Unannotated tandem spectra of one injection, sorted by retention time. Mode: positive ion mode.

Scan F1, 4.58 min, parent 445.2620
strong (>30%): 427.2501
medium (5-30%): 164.9844 179.0002 247.0643 428.3576 445.2639

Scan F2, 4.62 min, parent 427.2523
strong (>30%): 427.2508
medium (5-30%): 164.9853 179.0013 247.0630
weak (<5%): 88.1119 180.9781 194.9980 261.0776 320.9030 323.0341 329.1399 409.3596

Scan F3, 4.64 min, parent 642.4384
strong (>30%): 625.3218
medium (5-30%): 385.2925 505.3547 512.1964 513.1986 569.2606 625.4102 642.4364
weak (<5%): 487.3433 568.2583

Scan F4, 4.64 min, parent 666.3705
strong (>30%): 621.3110 666.3691
medium (5-30%): 509.1856 565.2488

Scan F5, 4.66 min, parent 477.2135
strong (>30%): 335.1776 361.0977 417.1609
medium (5-30%): 215.1447 223.0523 271.2072 279.1145 305.0332
weak (<5%): 213.1650

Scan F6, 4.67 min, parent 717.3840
strong (>30%): 97.0771 717.3797
medium (5-30%): 184.0727 621.3167 644.2983 659.2665
weak (<5%): 338.2696 682.4926

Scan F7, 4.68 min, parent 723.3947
strong (>30%): 102.1290 622.3133
medium (5-30%): 103.1324 621.3094
weak (<5%): 510.1919 566.2520

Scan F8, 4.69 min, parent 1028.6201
strong (>30%): 621.3112 638.3383
medium (5-30%): 565.2497 1028.6167
weak (<5%): 509.1859

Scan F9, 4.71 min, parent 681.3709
strong (>30%): 509.1858 565.2485 621.3102
medium (5-30%): 223.0523 271.2066 279.1151 335.1783 453.1239 681.3745

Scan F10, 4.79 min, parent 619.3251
strong (>30%): 265.1037 321.1586 337.1595 559.3067
medium (5-30%): 59.0620 88.1140 209.0494 257.1924 262.9807 265.0897 281.0931 281.1014 335.2471 431.1353 500.1453 574.3354 584.4442 602.4623

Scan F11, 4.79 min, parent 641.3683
strong (>30%): 624.3211
medium (5-30%): 511.1922 512.1961 568.2597

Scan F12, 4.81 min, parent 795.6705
strong (>30%): 483.3547 778.6424 795.6648
medium (5-30%): 175.1342 233.1756
weak (<5%): 117.0920 291.2157

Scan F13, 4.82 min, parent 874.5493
strong (>30%): 857.4903
medium (5-30%): 597.4891 801.4323

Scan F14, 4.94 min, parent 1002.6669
strong (>30%): 1002.6638
medium (5-30%): 309.2796 310.2825 996.9883
weak (<5%): 133.0862 177.1105 307.2608 308.2651 353.3087 419.2342 463.2543 644.2817 741.5588 942.5238 958.6200 991.2928 996.6579 996.6984 997.3206 999.4553

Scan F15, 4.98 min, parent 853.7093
strong (>30%): 541.3947 836.6844 853.7088
medium (5-30%): 175.1326 233.1725 291.2174 576.5058
weak (<5%): 117.0924 575.5103

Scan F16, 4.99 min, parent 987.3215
strong (>30%): 309.2780 987.3188
medium (5-30%): 981.6347 981.9622 981.9965
weak (<5%): 89.0609 135.1215 221.1442 283.1732 310.2865 327.2119 503.3169 591.4598 927.4835 927.6373 956.5689 975.9675

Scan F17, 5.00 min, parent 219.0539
strong (>30%): 98.9755 159.0325
medium (5-30%): 54.9878 158.9951

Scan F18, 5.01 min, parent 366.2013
strong (>30%): 88.1130 279.0940 366.2008
medium (5-30%): 201.0449 283.1678 349.3002
weak (<5%): 324.1973

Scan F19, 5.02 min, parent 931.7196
strong (>30%): 647.4382 914.6907 931.7257
medium (5-30%): 535.3053

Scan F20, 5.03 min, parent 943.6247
strong (>30%): 309.2773 943.6235
medium (5-30%): 883.4967 932.2595 937.9455 938.2887
weak (<5%): 133.0839 177.1057 243.1177 310.2814 781.4182 822.4858 883.4684 912.5582 932.6064 940.6191

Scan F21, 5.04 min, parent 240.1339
strong (>30%): 127.0865 240.1372
medium (5-30%): 85.0425 153.0997 198.0841 198.1168
weak (<5%): 97.0393 106.0378 138.0600 149.0196 163.0760 180.9767 205.0956

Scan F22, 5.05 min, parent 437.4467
strong (>30%): 88.1136 149.0231 150.0257 392.2896 437.4499
medium (5-30%): 100.1125 167.0288 168.0391 262.1541 279.1549 280.1725 350.3425 377.3055 391.2775 419.2755 420.3131
weak (<5%): 256.9671 377.1945

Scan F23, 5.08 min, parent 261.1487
strong (>30%): 98.9776 99.9792 159.0334 160.0340 201.1069
medium (5-30%): 114.0593 124.0449 131.0815 139.9996 140.9624 141.0412 198.1178 201.0809 201.0933 261.1527

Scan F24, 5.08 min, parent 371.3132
strong (>30%): 59.0632 69.0724 88.1166 129.0554 259.1905 353.3347 371.3170
medium (5-30%): 57.0726 89.1100 101.0603 102.1328 111.0499 147.0622 163.1505 267.0093 284.1894 353.3182 353.3580
weak (<5%): 111.0430

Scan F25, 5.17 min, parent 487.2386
strong (>30%): 417.1586 487.2390
medium (5-30%): 147.0190 147.1175 305.0373 361.1021
weak (<5%): 339.0274

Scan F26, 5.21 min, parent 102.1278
strong (>30%): 60.0477 60.0843 102.1295
weak (<5%): 58.0692

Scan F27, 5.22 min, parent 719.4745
strong (>30%): 184.0742 219.1737 702.4512
medium (5-30%): 203.1452 307.2711 329.1575 339.2980 340.2957 496.2899 616.3904 701.5338
weak (<5%): 99.0931

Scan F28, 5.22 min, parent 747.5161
strong (>30%): 309.2823 357.1993 540.4781 664.4771 688.4744 723.5533
medium (5-30%): 133.0880 184.0797 357.1913 362.2467 463.2529 564.4728

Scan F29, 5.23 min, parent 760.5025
strong (>30%): 184.0734 702.5653
medium (5-30%): 701.5494 760.4929
weak (<5%): 185.0754 701.5726

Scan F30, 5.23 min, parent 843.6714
strong (>30%): 559.3844 826.6399 843.6599
medium (5-30%): 184.0725 503.2914 739.5083
weak (<5%): 277.2154 447.2592 723.5343 783.5537 825.5773

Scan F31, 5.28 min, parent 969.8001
strong (>30%): 657.4772 969.7899
medium (5-30%): 952.7687
weak (<5%): 175.1318 233.1745 291.2152

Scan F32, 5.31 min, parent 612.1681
strong (>30%): 281.0513 297.0814 355.0701 612.1642
medium (5-30%): 207.0322 223.0626 266.9973 299.0588 371.0971 373.0835 595.1368
weak (<5%): 595.3399

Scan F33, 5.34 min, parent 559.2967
strong (>30%): 417.1593 559.2925
medium (5-30%): 271.2075 279.1131 335.1774 361.1006
weak (<5%): 305.0369

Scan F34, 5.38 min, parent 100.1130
strong (>30%): 55.0575 83.0873 100.1147

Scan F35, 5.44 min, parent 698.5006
strong (>30%): 698.5006
medium (5-30%): 119.0874 413.3237 653.4335 653.4594
weak (<5%): 59.0634 133.0645 135.0837 252.1221 533.3715

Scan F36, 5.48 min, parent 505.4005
strong (>30%): 505.4027
medium (5-30%): 59.0626

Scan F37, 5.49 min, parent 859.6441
strong (>30%): 413.2670
medium (5-30%): 469.3313 469.3653

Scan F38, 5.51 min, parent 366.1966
strong (>30%): 88.1121 279.0912 366.2011
medium (5-30%): 201.0423 223.1107 324.1956
weak (<5%): 265.1693

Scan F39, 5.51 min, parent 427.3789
strong (>30%): 185.1163 427.3755
medium (5-30%): 88.1111 139.1111 167.1030 203.1279 297.2392 315.2515 344.1976
weak (<5%): 397.2676

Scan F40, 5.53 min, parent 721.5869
strong (>30%): 721.5806
medium (5-30%): 184.0726
weak (<5%): 185.0757

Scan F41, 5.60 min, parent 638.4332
strong (>30%): 621.3096 638.4330
medium (5-30%): 88.1133 509.1861 565.2512
weak (<5%): 453.1209

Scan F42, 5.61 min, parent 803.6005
strong (>30%): 219.1746 220.1781 786.5350
medium (5-30%): 221.1811 413.2672 730.4736

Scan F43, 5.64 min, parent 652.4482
strong (>30%): 652.4470
medium (5-30%): 102.1285 551.3218
weak (<5%): 262.0916 262.1144 439.1975 495.2663 617.5215 635.3529 635.3827

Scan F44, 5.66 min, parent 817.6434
strong (>30%): 730.5401
medium (5-30%): 184.0737
weak (<5%): 219.1738

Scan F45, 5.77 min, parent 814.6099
strong (>30%): 756.5545
medium (5-30%): 184.0735 631.4714 755.4610

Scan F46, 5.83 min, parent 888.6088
strong (>30%): 628.5386 830.5710
medium (5-30%): 184.0740 627.5354
weak (<5%): 341.3079

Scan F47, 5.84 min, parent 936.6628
strong (>30%): 936.6547
medium (5-30%): 309.2784 778.5333 854.5722 928.1516
weak (<5%): 184.0712 283.0205 415.2420 419.2249 627.5299 676.5385 719.4716 757.5601 780.5311 780.5524 781.5635 806.5614 854.5238 876.5149 878.5571 928.1257 933.2070

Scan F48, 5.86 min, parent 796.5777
strong (>30%): 796.5717
medium (5-30%): 184.0730 768.5493 769.5574 780.5508
weak (<5%): 185.0753 186.0791 607.4678 701.2554 725.5546 731.4792 737.4423 738.5273 744.5536 779.5140 783.5743 786.5412 786.5688 790.5298 792.5509

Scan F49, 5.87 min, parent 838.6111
strong (>30%): 780.5537
medium (5-30%): 184.0730 838.6051

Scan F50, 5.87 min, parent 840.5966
strong (>30%): 782.5686 840.6090
medium (5-30%): 184.0732

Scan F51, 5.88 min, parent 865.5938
strong (>30%): 807.5711
medium (5-30%): 184.0730 806.5682

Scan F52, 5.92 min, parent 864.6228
strong (>30%): 806.5703 864.6119
medium (5-30%): 184.0732

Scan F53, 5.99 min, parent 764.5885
strong (>30%): 623.5031
medium (5-30%): 184.0732 337.2735 579.5360 706.5362

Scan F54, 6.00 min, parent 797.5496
strong (>30%): 184.0734 766.5320
medium (5-30%): 185.0767 186.0774 583.4703 645.4841 707.4628 769.4753 790.5387
weak (<5%): 778.5325 781.5500

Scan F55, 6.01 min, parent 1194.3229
strong (>30%): 828.5477 1194.3274
medium (5-30%): 754.5342 778.5383 804.5490 829.5552
weak (<5%): 645.4860 751.5735 752.5767 753.5759 766.5392 769.4724 802.5335 805.5579 816.5439 830.5649

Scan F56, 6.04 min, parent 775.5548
strong (>30%): 775.5603
medium (5-30%): 184.0731 717.5713 717.5960
weak (<5%): 309.2764 440.3499 502.3371 550.3460 551.3275 603.5253 634.5415 647.4019 684.4548 714.4218 758.5562 766.5852

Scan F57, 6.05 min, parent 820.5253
strong (>30%): 184.0725 733.5596
medium (5-30%): 185.0750 732.5568 761.4649 812.5715
weak (<5%): 309.2748 645.4882

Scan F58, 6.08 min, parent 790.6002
strong (>30%): 184.0733 732.5545
weak (<5%): 369.3476 649.5209 757.5576

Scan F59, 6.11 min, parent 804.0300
strong (>30%): 184.0728 782.5681 783.5743 784.5748
medium (5-30%): 185.0753
weak (<5%): 758.5723

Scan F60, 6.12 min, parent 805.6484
strong (>30%): 184.0732 622.4904 746.4791 782.5673
medium (5-30%): 621.4906 645.4846 718.5964 745.4792 769.4747

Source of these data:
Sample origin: Rattus norvegicus
Study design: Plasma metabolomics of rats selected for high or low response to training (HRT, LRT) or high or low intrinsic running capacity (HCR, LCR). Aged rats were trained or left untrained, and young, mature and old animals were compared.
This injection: time: 126 week of age; material: plasma; strain: low capacity runner (LCR); treatment: untrained control; method: RP LC-QTOF; sex: Male
Data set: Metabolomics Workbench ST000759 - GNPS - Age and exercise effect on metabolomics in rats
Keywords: Metabolomics Workbench, ST000759, MS analysis
Repository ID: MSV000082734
